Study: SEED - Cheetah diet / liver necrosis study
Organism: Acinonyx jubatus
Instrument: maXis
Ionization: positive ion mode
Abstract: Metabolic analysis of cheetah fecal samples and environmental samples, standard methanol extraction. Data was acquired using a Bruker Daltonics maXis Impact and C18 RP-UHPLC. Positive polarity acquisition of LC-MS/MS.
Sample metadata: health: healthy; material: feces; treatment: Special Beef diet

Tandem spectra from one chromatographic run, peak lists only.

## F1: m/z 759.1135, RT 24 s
(622.030,100) / (121.065,32) / (623.034,23) / (138.091,16) / (624.030,3) / (139.093,2)

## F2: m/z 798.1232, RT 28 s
(160.075,100) / (177.102,94) / (161.079,19) / (178.105,10) / (132.044,4) / (142.064,4) / (622.027,4) / (210.047,3) / (130.063,3)

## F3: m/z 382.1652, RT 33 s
(202.038,100) / (184.028,97) / (220.049,35) / (283.097,14) / (156.034,10) / (84.960,9) / (203.043,8) / (185.031,8) / (174.044,6) / (138.022,6)

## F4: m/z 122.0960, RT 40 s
(105.070,100) / (103.054,72) / (77.038,32) / (79.054,26) / (105.045,18) / (95.049,15) / (106.072,14) / (78.041,11) / (104.056,8) / (96.055,3)

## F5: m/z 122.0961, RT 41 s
(105.069,100) / (103.054,78) / (77.038,63) / (79.054,27) / (95.049,18) / (105.044,16) / (106.072,13) / (104.059,10) / (78.043,3) / (102.044,2)

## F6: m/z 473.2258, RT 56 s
(223.071,100) / (195.076,52) / (116.071,13) / (294.147,13) / (196.080,9) / (224.070,8) / (122.059,6) / (157.096,4) / (232.145,4) / (322.140,4)

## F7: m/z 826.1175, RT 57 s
(622.031,100) / (188.070,37) / (205.098,15) / (623.038,12) / (249.063,5) / (624.039,3) / (189.076,3) / (146.060,2)

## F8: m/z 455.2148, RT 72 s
(223.070,100) / (195.077,72) / (116.071,15) / (224.074,14) / (294.144,11) / (322.136,7) / (196.079,7) / (179.079,4) / (232.141,4) / (213.085,3)

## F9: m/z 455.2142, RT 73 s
(223.071,100) / (195.077,75) / (224.075,14) / (116.071,8) / (213.086,7) / (322.140,7) / (294.141,6) / (196.080,6) / (166.048,3) / (179.082,3)

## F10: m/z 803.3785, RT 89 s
(187.107,100) / (385.210,57) / (803.381,40) / (419.182,28) / (617.269,19) / (367.195,19) / (386.210,18) / (300.123,17) / (599.266,15) / (318.129,13)

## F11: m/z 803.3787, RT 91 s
(187.107,100) / (385.209,76) / (803.384,67) / (419.178,42) / (617.280,28) / (189.087,19) / (599.264,16) / (298.140,15) / (386.215,13) / (318.128,13)

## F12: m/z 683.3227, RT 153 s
(187.108,100) / (426.199,14) / (189.090,11) / (272.124,10) / (563.263,9) / (256.129,9) / (373.175,8) / (185.095,8) / (173.092,8) / (188.109,6)
